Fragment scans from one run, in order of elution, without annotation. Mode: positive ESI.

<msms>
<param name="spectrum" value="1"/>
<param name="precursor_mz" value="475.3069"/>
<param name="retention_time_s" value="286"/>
<mzs>89.054 133.082 472.296 473.345 475.307</mzs>
<intensities>3 4 2 100 66</intensities>
</msms>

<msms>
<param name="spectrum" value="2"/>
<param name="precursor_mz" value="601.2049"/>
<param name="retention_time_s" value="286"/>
<mzs>169.189 233.077 365.120 381.095 382.102 479.173 480.167 598.380 599.313 601.206</mzs>
<intensities>2 3 2 6 2 3 2 1 2 100</intensities>
</msms>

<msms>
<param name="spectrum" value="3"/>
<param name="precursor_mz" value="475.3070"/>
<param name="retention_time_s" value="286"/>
<mzs>89.056 113.129 177.112 472.801 473.345 475.307</mzs>
<intensities>3 2 3 2 97 100</intensities>
</msms>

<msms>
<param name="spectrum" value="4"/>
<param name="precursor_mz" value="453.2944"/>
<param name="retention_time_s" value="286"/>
<mzs>80.051 89.055 133.086 155.095 166.093 177.113 450.284 450.795 451.350 453.294</mzs>
<intensities>2 4 5 2 2 4 2 2 2 100</intensities>
</msms>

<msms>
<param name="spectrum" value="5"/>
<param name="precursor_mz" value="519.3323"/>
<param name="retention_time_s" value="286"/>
<mzs>89.057 133.084 417.240 509.342 516.330 517.372 519.334</mzs>
<intensities>4 6 2 2 2 88 100</intensities>
</msms>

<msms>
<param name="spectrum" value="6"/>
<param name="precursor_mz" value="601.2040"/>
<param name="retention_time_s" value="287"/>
<mzs>89.059 177.113 233.077 319.238 381.096 382.102 416.266 479.174 480.167 601.204</mzs>
<intensities>1 3 4 1 6 2 1 3 2 100</intensities>
</msms>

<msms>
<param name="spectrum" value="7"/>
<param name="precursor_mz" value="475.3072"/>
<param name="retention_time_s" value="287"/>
<mzs>85.098 89.056 133.083 177.110 221.137 464.321 472.299 472.797 473.344 475.307</mzs>
<intensities>4 3 6 3 2 2 4 2 54 100</intensities>
</msms>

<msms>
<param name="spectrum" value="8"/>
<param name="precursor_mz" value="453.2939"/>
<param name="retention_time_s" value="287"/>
<mzs>85.095 87.040 89.056 133.085 177.112 221.140 351.195 450.303 450.784 453.293</mzs>
<intensities>2 1 5 2 3 2 1 1 2 100</intensities>
</msms>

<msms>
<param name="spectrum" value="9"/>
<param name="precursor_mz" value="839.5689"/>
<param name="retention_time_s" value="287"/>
<mzs>835.621 836.629 837.526 839.570</mzs>
<intensities>1 1 1 100</intensities>
</msms>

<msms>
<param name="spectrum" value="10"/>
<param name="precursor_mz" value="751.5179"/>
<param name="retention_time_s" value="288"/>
<mzs>747.560 751.517</mzs>
<intensities>1 100</intensities>
</msms>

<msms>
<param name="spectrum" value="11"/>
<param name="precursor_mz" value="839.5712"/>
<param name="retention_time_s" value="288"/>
<mzs>603.353 835.608 839.568</mzs>
<intensities>1 1 100</intensities>
</msms>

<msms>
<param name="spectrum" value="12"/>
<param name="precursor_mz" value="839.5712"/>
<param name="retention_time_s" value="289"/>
<mzs>133.085 835.597 836.622 839.571</mzs>
<intensities>1 1 2 100</intensities>
</msms>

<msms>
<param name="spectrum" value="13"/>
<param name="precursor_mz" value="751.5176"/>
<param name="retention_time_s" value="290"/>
<mzs>751.517</mzs>
<intensities>100</intensities>
</msms>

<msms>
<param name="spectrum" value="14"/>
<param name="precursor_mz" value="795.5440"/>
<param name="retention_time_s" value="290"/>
<mzs>791.596 795.545</mzs>
<intensities>1 100</intensities>
</msms>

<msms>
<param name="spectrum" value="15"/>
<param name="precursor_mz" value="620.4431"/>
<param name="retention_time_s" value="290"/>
<mzs>477.988 540.006 558.015 620.443</mzs>
<intensities>3 7 2 100</intensities>
</msms>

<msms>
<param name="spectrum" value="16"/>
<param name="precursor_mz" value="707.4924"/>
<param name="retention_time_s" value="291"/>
<mzs>707.492</mzs>
<intensities>100</intensities>
</msms>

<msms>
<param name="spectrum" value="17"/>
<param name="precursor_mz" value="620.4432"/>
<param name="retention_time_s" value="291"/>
<mzs>477.990 540.006 558.016 620.443</mzs>
<intensities>2 6 2 100</intensities>
</msms>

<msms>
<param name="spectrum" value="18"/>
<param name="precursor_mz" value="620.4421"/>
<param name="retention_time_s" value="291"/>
<mzs>540.005 620.443</mzs>
<intensities>3 100</intensities>
</msms>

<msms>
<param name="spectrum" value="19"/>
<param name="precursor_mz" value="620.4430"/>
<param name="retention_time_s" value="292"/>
<mzs>477.990 540.005 558.018 620.442</mzs>
<intensities>3 5 2 100</intensities>
</msms>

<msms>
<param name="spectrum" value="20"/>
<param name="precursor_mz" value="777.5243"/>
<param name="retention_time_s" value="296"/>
<mzs>333.110 355.282 356.288 445.233 446.235 447.241</mzs>
<intensities>2 85 16 100 17 6</intensities>
</msms>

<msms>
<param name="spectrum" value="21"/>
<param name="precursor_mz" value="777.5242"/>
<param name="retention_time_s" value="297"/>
<mzs>117.087 191.189 259.030 315.106 355.282 356.288 445.233 445.341 446.238 465.282</mzs>
<intensities>3 2 2 3 88 19 100 2 21 2</intensities>
</msms>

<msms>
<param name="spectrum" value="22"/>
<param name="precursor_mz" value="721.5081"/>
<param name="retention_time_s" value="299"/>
<mzs>290.178 337.116 354.093 385.185 412.223 624.018 681.432 718.463 719.441 721.505</mzs>
<intensities>1 2 1 3 1 1 1 2 3 100</intensities>
</msms>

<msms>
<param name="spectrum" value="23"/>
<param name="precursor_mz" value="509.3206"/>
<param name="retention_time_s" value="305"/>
<mzs>133.083 152.998 155.103 177.108 180.113 251.132 377.243 453.325 507.303 509.323</mzs>
<intensities>11 6 5 6 5 6 7 6 18 100</intensities>
</msms>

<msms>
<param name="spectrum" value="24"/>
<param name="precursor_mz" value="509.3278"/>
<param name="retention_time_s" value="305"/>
<mzs>89.055 125.095 127.003 133.081 160.947 187.154 255.247 267.172 507.304 507.358</mzs>
<intensities>46 49 54 66 73 46 71 51 66 100</intensities>
</msms>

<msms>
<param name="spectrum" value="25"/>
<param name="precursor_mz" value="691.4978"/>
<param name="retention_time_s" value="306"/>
<mzs>374.272 379.246 380.966 468.230 592.297 631.426 684.147 689.451 689.487 691.496</mzs>
<intensities>6 6 7 8 6 8 9 7 6 100</intensities>
</msms>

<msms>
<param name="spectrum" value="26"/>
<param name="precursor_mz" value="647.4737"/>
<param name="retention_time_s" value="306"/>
<mzs>124.116 163.083 293.219 298.178 337.105 338.105 474.294 645.448 645.910 647.470</mzs>
<intensities>6 7 6 5 100 13 6 6 6 91</intensities>
</msms>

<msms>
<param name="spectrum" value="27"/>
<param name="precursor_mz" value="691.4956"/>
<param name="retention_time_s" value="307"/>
<mzs>351.250 380.177 655.335 673.506 688.367 688.495 689.352 689.452 689.488 691.496</mzs>
<intensities>7 7 8 7 8 8 8 12 8 100</intensities>
</msms>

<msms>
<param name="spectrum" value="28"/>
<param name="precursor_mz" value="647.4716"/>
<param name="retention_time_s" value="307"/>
<mzs>105.038 124.082 152.106 157.075 217.044 337.106 338.112 607.323 645.442 647.471</mzs>
<intensities>4 5 4 4 4 62 5 4 6 100</intensities>
</msms>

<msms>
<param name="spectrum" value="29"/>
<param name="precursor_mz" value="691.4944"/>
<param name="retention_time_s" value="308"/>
<mzs>327.141 337.103 395.370 451.273 671.521 673.459 678.452 689.377 689.479 691.493</mzs>
<intensities>3 3 6 4 5 4 4 7 6 100</intensities>
</msms>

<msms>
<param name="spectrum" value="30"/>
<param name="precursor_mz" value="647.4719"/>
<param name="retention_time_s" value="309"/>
<mzs>211.130 217.037 336.710 337.104 338.109 645.252 645.432 645.721 645.851 647.469</mzs>
<intensities>3 3 3 46 4 4 8 3 3 100</intensities>
</msms>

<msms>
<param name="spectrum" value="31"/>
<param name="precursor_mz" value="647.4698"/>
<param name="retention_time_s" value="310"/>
<mzs>154.080 337.106 338.112 488.405 603.791 621.379 644.020 645.397 645.433 647.471</mzs>
<intensities>3 49 8 3 4 3 6 3 5 100</intensities>
</msms>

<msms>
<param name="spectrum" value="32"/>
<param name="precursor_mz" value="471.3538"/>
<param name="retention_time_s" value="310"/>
<mzs>348.242 383.324 409.317 425.339 426.353 453.334 453.387 454.347 469.326 471.361</mzs>
<intensities>2 3 3 3 2 24 3 15 4 100</intensities>
</msms>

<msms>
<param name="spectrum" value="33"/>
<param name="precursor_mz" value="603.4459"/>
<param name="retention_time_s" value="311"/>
<mzs>165.123 173.135 241.131 251.123 297.039 425.395 429.329 465.336 600.460 603.442</mzs>
<intensities>3 2 3 2 2 3 3 3 3 100</intensities>
</msms>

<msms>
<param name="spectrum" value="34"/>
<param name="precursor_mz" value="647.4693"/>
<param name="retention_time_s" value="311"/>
<mzs>195.094 221.120 267.020 297.230 318.093 337.105 338.104 627.303 645.457 647.468</mzs>
<intensities>9 5 5 5 4 61 6 5 14 100</intensities>
</msms>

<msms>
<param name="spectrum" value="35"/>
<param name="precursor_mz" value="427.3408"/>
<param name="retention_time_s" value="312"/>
<mzs>139.147 179.102 217.160 273.210 299.215 393.357 407.717 409.306 411.368 427.340</mzs>
<intensities>3 3 3 3 2 2 2 5 4 100</intensities>
</msms>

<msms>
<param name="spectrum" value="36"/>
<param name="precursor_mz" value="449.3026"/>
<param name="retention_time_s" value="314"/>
<mzs>177.114 222.238 225.217 239.142 259.158 413.335 415.319 429.350 447.315 449.304</mzs>
<intensities>3 3 2 6 2 3 4 2 3 100</intensities>
</msms>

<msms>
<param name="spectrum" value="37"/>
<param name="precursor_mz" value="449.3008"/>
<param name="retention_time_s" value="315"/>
<mzs>171.139 187.101 189.122 331.361 389.324 435.345 446.375 447.306 447.387 449.300</mzs>
<intensities>12 8 8 8 13 9 16 9 10 100</intensities>
</msms>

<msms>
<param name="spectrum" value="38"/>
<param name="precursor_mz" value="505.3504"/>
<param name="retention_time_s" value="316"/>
<mzs>171.061 193.164 229.968 440.169 443.388 460.222 502.343 502.371 503.337 505.354</mzs>
<intensities>4 3 3 3 4 4 3 4 5 100</intensities>
</msms>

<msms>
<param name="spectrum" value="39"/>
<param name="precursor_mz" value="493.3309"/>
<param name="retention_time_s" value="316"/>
<mzs>133.100 139.110 175.144 209.140 377.228 393.196 473.354 491.270 491.372 493.330</mzs>
<intensities>6 6 4 6 5 6 6 6 8 100</intensities>
</msms>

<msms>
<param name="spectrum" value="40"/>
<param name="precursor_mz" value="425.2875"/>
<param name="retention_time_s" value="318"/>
<mzs>133.058 159.106 161.134 177.150 211.134 381.325 390.914 408.369 423.320 425.289</mzs>
<intensities>2 2 2 2 3 4 3 2 3 100</intensities>
</msms>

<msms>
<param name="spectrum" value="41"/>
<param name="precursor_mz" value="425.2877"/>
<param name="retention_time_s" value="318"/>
<mzs>111.117 123.093 144.064 191.177 385.202 392.367 407.326 409.342 423.347 425.289</mzs>
<intensities>3 4 4 4 6 4 4 4 4 100</intensities>
</msms>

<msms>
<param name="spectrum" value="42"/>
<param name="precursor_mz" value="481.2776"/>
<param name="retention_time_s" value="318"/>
<mzs>221.114 303.198 425.345 443.337 443.369 461.364 478.339 479.264 479.346 481.278</mzs>
<intensities>7 7 14 9 18 17 10 9 25 100</intensities>
</msms>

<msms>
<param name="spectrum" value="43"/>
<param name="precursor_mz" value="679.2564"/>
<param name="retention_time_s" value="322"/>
<mzs>337.106 338.100 345.121 365.137 366.137 368.123 458.305 538.510 677.110 677.453</mzs>
<intensities>58 7 6 100 19 7 7 7 7 10</intensities>
</msms>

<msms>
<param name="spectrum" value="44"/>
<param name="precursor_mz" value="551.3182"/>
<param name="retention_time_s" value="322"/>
<mzs>175.131 261.105 276.198 291.239 491.328 513.274 514.288 549.349 549.401 551.318</mzs>
<intensities>4 4 4 4 4 4 4 6 6 100</intensities>
</msms>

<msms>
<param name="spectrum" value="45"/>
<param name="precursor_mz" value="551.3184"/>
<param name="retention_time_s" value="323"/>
<mzs>191.103 199.059 296.340 451.256 477.242 509.311 548.395 549.307 549.375 551.322</mzs>
<intensities>2 2 2 3 4 4 5 6 9 100</intensities>
</msms>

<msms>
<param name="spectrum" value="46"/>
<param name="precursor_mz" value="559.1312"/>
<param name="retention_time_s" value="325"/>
<mzs>109.098 207.138 224.067 325.318 357.070 373.107 521.335 557.286 557.377 559.131</mzs>
<intensities>3 3 5 3 4 6 3 4 3 100</intensities>
</msms>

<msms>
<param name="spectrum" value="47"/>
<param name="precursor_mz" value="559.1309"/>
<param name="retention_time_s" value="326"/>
<mzs>173.086 199.134 207.131 221.115 249.156 357.064 373.102 432.105 557.353 559.133</mzs>
<intensities>9 8 17 9 8 9 11 7 14 100</intensities>
</msms>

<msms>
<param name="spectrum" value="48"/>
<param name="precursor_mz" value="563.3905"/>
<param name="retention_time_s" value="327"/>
<mzs>165.089 207.101 207.135 208.138 251.127 267.156 298.139 560.133 561.390 563.393</mzs>
<intensities>31 32 100 25 29 65 60 32 32 79</intensities>
</msms>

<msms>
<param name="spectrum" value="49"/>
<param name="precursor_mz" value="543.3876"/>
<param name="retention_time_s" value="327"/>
<mzs>289.198 331.238 337.107 343.242 373.310 413.300 507.339 541.354 541.404 543.383</mzs>
<intensities>10 9 10 9 8 9 13 10 21 100</intensities>
</msms>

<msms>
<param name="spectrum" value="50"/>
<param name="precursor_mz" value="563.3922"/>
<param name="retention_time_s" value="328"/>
<mzs>165.087 207.135 249.147 251.126 266.148 267.158 298.138 409.255 561.394 563.391</mzs>
<intensities>33 100 21 43 40 42 33 16 21 58</intensities>
</msms>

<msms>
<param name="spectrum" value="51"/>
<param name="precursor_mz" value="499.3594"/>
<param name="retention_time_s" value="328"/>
<mzs>228.128 257.240 267.111 275.971 337.104 357.118 369.217 497.276 497.362 499.360</mzs>
<intensities>10 9 8 8 15 9 8 56 25 100</intensities>
</msms>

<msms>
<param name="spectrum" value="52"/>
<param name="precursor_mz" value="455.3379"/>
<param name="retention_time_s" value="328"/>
<mzs>173.080 175.143 213.154 300.204 423.519 427.353 437.341 452.314 453.334 455.336</mzs>
<intensities>6 7 6 6 6 11 15 9 27 100</intensities>
</msms>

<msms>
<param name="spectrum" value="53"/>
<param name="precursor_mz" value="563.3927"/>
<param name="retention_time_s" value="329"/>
<mzs>207.103 207.136 208.140 251.125 266.149 267.157 282.283 298.141 560.426 563.394</mzs>
<intensities>15 100 15 20 16 36 11 46 10 78</intensities>
</msms>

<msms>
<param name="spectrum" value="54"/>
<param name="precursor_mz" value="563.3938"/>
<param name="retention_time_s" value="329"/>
<mzs>165.088 207.098 207.135 249.149 251.126 266.147 267.157 298.135 409.264 563.387</mzs>
<intensities>21 29 100 24 36 20 65 49 17 89</intensities>
</msms>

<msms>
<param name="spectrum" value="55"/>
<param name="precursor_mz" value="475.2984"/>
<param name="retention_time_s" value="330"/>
<mzs>195.099 251.048 307.110 363.172 419.239 420.237 472.344 473.338 473.375 475.302</mzs>
<intensities>38 18 50 100 85 21 18 27 26 50</intensities>
</msms>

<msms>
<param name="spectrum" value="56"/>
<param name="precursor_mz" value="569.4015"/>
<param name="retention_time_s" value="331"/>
<mzs>207.135 227.245 229.042 277.213 284.293 566.404 567.319 567.386 567.441 569.402</mzs>
<intensities>8 7 6 7 7 7 7 11 8 100</intensities>
</msms>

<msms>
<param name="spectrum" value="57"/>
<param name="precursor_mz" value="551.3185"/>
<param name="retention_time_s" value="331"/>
<mzs>263.039 309.271 326.344 339.291 343.166 495.306 548.339 549.268 549.378 551.317</mzs>
<intensities>13 19 17 11 12 12 12 11 92 100</intensities>
</msms>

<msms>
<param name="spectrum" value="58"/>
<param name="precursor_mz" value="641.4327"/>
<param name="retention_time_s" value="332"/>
<mzs>101.092 200.118 285.830 357.107 373.344 505.315 637.496 639.389 639.423 639.468</mzs>
<intensities>41 39 49 39 42 46 42 45 45 100</intensities>
</msms>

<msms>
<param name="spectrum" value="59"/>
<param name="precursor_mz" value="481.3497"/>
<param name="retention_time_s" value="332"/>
<mzs>105.029 171.101 240.232 265.163 339.220 369.313 478.338 478.368 479.365 481.349</mzs>
<intensities>10 10 11 12 9 9 12 11 11 100</intensities>
</msms>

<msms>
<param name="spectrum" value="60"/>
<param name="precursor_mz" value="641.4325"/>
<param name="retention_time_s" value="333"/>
<mzs>81.029 277.106 337.107 352.073 373.271 595.274 638.606 639.361 639.422 641.434</mzs>
<intensities>9 15 14 9 10 9 9 9 23 100</intensities>
</msms>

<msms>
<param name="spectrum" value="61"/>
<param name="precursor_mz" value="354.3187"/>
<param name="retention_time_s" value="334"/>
<mzs>113.075 131.087 147.080 188.127 219.101 313.291 331.301 332.251 332.304 354.314</mzs>
<intensities>10 11 8 8 7 30 100 7 20 50</intensities>
</msms>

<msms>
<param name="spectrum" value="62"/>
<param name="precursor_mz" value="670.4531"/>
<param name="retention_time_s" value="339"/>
<mzs>352.818 429.088 667.444 667.503 667.781 668.106 668.195 668.468 668.506 670.456</mzs>
<intensities>13 14 18 22 21 12 11 16 10 100</intensities>
</msms>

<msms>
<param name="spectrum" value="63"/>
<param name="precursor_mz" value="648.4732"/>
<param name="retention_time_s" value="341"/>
<mzs>101.091 108.084 117.090 137.103 166.127 175.136 204.154 234.844 337.105 426.297</mzs>
<intensities>9 10 12 11 7 10 6 6 100 6</intensities>
</msms>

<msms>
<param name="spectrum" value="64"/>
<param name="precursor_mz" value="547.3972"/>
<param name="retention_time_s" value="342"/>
<mzs>207.098 208.096 222.120 233.145 251.167 282.145 337.237 379.249 411.368 545.354</mzs>
<intensities>100 20 17 16 20 49 31 17 30 20</intensities>
</msms>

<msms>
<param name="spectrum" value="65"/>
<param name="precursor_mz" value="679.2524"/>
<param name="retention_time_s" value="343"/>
<mzs>233.167 295.693 337.106 338.110 365.136 366.138 367.139 439.217 477.325 677.476</mzs>
<intensities>5 6 19 13 100 14 10 4 5 6</intensities>
</msms>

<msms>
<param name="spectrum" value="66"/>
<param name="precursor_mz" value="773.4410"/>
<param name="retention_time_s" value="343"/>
<mzs>335.182 337.104 338.114 410.330 459.328 460.333 461.330 769.504 769.682 771.507</mzs>
<intensities>5 43 6 6 100 27 18 6 5 11</intensities>
</msms>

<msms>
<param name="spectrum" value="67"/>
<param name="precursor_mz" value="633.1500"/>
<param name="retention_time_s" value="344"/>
<mzs>223.061 225.047 355.068 357.071 371.102 372.104 373.102 374.129 631.459 633.149</mzs>
<intensities>3 4 9 4 3 9 3 3 4 100</intensities>
</msms>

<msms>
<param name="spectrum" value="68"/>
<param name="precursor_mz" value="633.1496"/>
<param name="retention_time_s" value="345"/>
<mzs>139.110 217.110 223.059 301.058 371.102 373.097 445.114 630.417 631.398 633.152</mzs>
<intensities>5 8 6 7 7 14 6 5 7 100</intensities>
</msms>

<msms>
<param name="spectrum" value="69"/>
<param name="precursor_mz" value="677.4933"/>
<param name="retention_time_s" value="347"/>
<mzs>115.072 117.086 157.119 233.170 305.161 337.110 338.118 365.138 366.139 675.473</mzs>
<intensities>11 14 10 10 11 41 15 100 27 13</intensities>
</msms>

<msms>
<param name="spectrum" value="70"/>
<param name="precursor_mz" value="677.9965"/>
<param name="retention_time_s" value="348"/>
<mzs>108.086 117.087 175.131 309.229 337.105 338.105 365.135 366.130 389.248 675.457</mzs>
<intensities>9 16 23 6 42 10 100 6 7 8</intensities>
</msms>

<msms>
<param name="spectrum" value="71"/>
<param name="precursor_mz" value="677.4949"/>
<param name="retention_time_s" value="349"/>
<mzs>87.041 108.085 117.088 175.129 233.176 337.106 362.272 365.135 366.143 675.492</mzs>
<intensities>12 19 14 13 11 33 8 100 12 12</intensities>
</msms>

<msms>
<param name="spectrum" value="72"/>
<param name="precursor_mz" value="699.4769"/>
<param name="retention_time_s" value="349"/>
<mzs>157.085 185.118 276.115 337.105 366.149 367.304 670.295 697.503 697.551 699.478</mzs>
<intensities>5 6 5 12 6 7 5 10 6 100</intensities>
</msms>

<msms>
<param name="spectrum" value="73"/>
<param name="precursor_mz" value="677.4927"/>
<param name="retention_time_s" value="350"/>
<mzs>115.079 117.087 137.106 166.127 175.134 204.154 337.105 338.113 365.138 366.140</mzs>
<intensities>8 17 18 10 14 18 68 7 100 23</intensities>
</msms>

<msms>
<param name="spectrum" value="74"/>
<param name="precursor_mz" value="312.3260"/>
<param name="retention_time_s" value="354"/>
<mzs>80.945 148.961 149.058 189.992 242.241 271.148 295.128 299.166 310.127 312.326</mzs>
<intensities>5 7 27 6 5 5 5 6 8 100</intensities>
</msms>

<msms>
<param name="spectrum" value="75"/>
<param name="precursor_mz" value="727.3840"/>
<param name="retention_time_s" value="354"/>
<mzs>100.072 108.085 337.104 338.108 365.136 413.256 415.225 691.497 725.462 725.563</mzs>
<intensities>4 4 100 15 7 7 4 4 5 4</intensities>
</msms>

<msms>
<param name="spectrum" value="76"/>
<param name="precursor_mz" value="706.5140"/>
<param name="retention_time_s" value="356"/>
<mzs>87.041 108.084 117.089 137.104 175.131 224.174 233.174 262.197 291.212 365.137</mzs>
<intensities>13 18 40 15 100 16 24 23 13 29</intensities>
</msms>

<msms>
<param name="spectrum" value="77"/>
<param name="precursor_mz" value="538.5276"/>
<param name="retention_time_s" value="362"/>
<mzs>281.296 282.280 283.283 284.289 299.305 300.312</mzs>
<intensities>30 100 15 3 54 10</intensities>
</msms>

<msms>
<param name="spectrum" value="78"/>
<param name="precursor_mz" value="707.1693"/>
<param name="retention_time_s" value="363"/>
<mzs>166.128 343.019 356.068 357.071 365.134 371.104 372.113 373.100 431.088 707.170</mzs>
<intensities>4 4 6 9 12 3 3 6 9 100</intensities>
</msms>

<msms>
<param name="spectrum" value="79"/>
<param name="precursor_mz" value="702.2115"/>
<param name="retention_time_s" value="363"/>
<mzs>223.060 297.082 299.065 355.070 356.071 371.101 372.101 373.093 429.090 445.119</mzs>
<intensities>45 43 42 81 43 100 62 26 40 47</intensities>
</msms>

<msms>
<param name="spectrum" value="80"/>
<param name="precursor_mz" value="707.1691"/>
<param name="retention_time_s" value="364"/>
<mzs>223.060 285.012 286.016 355.071 365.131 373.099 374.101 431.099 447.116 707.170</mzs>
<intensities>9 6 6 7 15 5 6 6 7 100</intensities>
</msms>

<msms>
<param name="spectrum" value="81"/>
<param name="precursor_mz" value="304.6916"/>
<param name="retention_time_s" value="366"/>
<mzs>139.985 148.957 171.977 172.982 173.971 205.121 272.175 293.182 293.688 294.179</mzs>
<intensities>64 22 100 17 26 16 17 45 19 28</intensities>
</msms>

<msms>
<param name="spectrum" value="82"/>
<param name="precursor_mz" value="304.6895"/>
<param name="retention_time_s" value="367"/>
<mzs>139.986 141.984 171.988 173.971 205.178 279.898 293.184 293.685 294.179 303.143</mzs>
<intensities>100 78 65 86 32 34 53 45 64 58</intensities>
</msms>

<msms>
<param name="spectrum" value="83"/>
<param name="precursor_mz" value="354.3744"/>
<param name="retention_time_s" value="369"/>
<mzs>86.050 113.964 125.132 145.063 147.078 191.046 209.225 214.009 295.235 332.887</mzs>
<intensities>89 63 63 100 94 94 74 74 74 66</intensities>
</msms>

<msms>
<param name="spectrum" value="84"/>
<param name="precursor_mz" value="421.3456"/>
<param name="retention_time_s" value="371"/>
<mzs>85.097 127.142 149.028 180.986 191.177 217.159 405.348 419.177 419.335 421.351</mzs>
<intensities>17 14 11 16 16 62 19 12 18 100</intensities>
</msms>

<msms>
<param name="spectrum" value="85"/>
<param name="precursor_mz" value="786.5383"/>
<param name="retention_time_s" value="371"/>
<mzs>137.105 186.126 254.963 337.123 447.366 761.042 783.597 784.487 784.561 786.534</mzs>
<intensities>10 10 8 11 9 8 16 8 9 100</intensities>
</msms>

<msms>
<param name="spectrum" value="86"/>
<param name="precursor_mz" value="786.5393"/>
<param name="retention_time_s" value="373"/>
<mzs>253.845 297.008 551.219 680.469 766.564 783.556 783.864 784.506 784.580 786.539</mzs>
<intensities>4 5 4 6 5 7 7 7 7 100</intensities>
</msms>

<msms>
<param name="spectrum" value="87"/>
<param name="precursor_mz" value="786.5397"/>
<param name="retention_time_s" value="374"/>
<mzs>337.100 381.356 466.984 518.987 783.594 783.860 784.562 784.588 784.897 786.543</mzs>
<intensities>6 7 6 7 10 9 6 8 7 100</intensities>
</msms>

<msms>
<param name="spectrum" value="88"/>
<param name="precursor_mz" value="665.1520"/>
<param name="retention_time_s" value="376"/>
<mzs>108.080 117.088 137.107 175.133 195.145 233.175 495.265 551.330 607.393 663.457</mzs>
<intensities>42 73 34 100 21 40 36 43 54 85</intensities>
</msms>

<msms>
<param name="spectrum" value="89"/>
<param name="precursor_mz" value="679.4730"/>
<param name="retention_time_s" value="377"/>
<mzs>99.075 206.139 305.871 337.105 338.112 365.138 366.112 467.311 583.385 663.462</mzs>
<intensities>11 9 9 56 20 100 9 13 7 7</intensities>
</msms>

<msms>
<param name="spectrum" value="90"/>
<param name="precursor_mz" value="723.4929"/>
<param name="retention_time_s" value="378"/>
<mzs>495.257 551.329 552.323 607.393 608.398 663.454 664.458 665.466 685.440 686.437</mzs>
<intensities>19 25 14 46 24 100 65 14 40 20</intensities>
</msms>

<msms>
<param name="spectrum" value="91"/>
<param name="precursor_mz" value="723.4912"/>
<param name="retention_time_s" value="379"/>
<mzs>439.206 495.266 551.332 552.341 607.388 608.405 663.454 664.461 665.459 685.436</mzs>
<intensities>11 25 42 10 33 12 100 51 14 25</intensities>
</msms>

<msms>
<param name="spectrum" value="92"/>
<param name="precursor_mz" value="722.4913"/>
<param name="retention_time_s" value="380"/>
<mzs>439.205 495.266 551.331 552.326 607.393 608.394 663.456 664.459 665.459 685.438</mzs>
<intensities>8 27 29 7 42 17 100 39 9 17</intensities>
</msms>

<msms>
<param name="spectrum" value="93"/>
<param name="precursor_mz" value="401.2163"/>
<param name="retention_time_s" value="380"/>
<mzs>147.117 352.682 353.181 353.672 354.178 357.981 360.697 381.697 387.012 399.305</mzs>
<intensities>13 100 66 49 24 17 19 11 11 26</intensities>
</msms>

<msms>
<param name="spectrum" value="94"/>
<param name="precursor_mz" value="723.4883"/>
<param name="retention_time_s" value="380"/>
<mzs>439.201 495.268 551.326 552.330 607.393 608.397 663.454 664.456 665.462 685.435</mzs>
<intensities>11 21 32 10 45 14 100 38 14 28</intensities>
</msms>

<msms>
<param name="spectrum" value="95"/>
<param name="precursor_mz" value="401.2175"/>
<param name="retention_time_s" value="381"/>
<mzs>115.963 119.954 262.052 352.680 353.677 354.183 354.673 360.193 368.006 399.318</mzs>
<intensities>24 13 15 100 50 12 13 14 18 23</intensities>
</msms>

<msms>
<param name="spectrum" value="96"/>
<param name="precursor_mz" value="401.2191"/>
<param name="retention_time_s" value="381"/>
<mzs>352.680 353.182 353.680 354.181 354.665 367.999 378.001 378.997 389.710 390.211</mzs>
<intensities>100 32 45 33 8 9 17 14 9 12</intensities>
</msms>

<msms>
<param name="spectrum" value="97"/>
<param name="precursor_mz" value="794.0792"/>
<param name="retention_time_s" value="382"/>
<mzs>108.082 115.071 117.087 137.106 157.120 166.122 175.130 204.154 233.173 291.218</mzs>
<intensities>80 35 42 39 52 40 84 41 100 50</intensities>
</msms>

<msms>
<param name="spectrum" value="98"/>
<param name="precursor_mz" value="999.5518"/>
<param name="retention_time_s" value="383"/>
<mzs>117.085 157.123 175.130 337.105 338.108 339.111 505.812 685.439 686.433 687.436</mzs>
<intensities>5 3 10 100 17 8 3 16 8 5</intensities>
</msms>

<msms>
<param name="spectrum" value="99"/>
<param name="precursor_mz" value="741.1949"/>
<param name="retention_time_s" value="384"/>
<mzs>167.057 221.084 225.044 239.095 299.060 301.062 355.078 359.027 429.088 503.103</mzs>
<intensities>44 33 41 35 100 33 31 31 44 48</intensities>
</msms>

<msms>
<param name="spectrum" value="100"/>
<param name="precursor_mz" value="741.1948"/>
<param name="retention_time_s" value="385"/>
<mzs>239.093 299.063 300.061 355.068 359.028 415.038 429.086 503.108 504.108 505.101</mzs>
<intensities>23 100 29 35 34 23 46 50 25 21</intensities>
</msms>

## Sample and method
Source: Homo sapiens
Mass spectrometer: maXis
Study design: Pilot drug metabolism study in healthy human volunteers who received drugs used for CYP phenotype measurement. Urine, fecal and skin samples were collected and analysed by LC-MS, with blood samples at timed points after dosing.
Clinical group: healthy
Material: feces
Title: DrugMetabolism
